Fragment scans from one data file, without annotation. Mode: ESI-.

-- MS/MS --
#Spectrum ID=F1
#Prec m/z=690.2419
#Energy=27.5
61.9884 / 10000

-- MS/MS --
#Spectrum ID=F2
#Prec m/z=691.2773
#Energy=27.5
121.0295 / 10000

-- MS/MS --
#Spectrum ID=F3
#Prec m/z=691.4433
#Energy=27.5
58.0665 / 480; 64.9948 / 440; 78.9590 / 660; 110.1290 / 540; 111.0814 / 2190; 152.9963 / 550;
197.1181 / 6440; 211.1341 / 710; 291.1962 / 1020; 309.2074 / 10000; 528.8257 / 560; 551.5125 / 560;
595.4340 / 630; 602.6534 / 690; 653.6601 / 590

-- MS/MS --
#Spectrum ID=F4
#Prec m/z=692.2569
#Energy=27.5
59.0137 / 280; 61.9883 / 10000; 121.0295 / 230; 294.2142 / 200

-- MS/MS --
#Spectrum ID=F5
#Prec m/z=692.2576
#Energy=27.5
59.0138 / 380; 61.9883 / 10000; 121.0293 / 510

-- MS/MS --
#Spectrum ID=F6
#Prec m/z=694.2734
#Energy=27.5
57.5505 / 4500; 59.0139 / 10000; 64.1489 / 4480; 69.4294 / 4021; 83.5879 / 4331; 99.3686 / 4419;
170.1550 / 4861; 196.4211 / 4971; 219.7384 / 5000; 306.6514 / 4441; 345.0782 / 5381

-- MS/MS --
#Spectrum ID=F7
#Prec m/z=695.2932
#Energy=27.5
59.0139 / 10000

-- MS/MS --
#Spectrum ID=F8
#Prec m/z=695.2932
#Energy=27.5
59.0138 / 10000

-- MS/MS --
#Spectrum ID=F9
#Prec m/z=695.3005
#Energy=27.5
91.0008 / 1500; 112.1028 / 1379; 121.0292 / 7280; 122.0327 / 3330; 147.9239 / 1410; 192.1403 / 1479;
211.7684 / 1379; 263.8318 / 1689; 267.7379 / 1400; 275.8633 / 1689; 695.2995 / 10000

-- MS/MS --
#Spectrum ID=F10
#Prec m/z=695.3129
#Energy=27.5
59.0138 / 10000; 78.9591 / 1090; 695.3134 / 6128

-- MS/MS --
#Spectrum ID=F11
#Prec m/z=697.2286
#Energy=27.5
59.0139 / 3240; 111.1131 / 430; 120.1531 / 480; 121.0296 / 10000; 145.0297 / 2419; 398.3956 / 430;
643.2430 / 950; 697.2292 / 6328

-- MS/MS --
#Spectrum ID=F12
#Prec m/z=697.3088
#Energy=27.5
59.0138 / 10000

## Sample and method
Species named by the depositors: Taxus wallichiana var. chinensis
Instrument: Q Exactive
Dataset: Reference metabolome of Taxus wallichiana var. chinensis, several tissues, redundant spectra removed
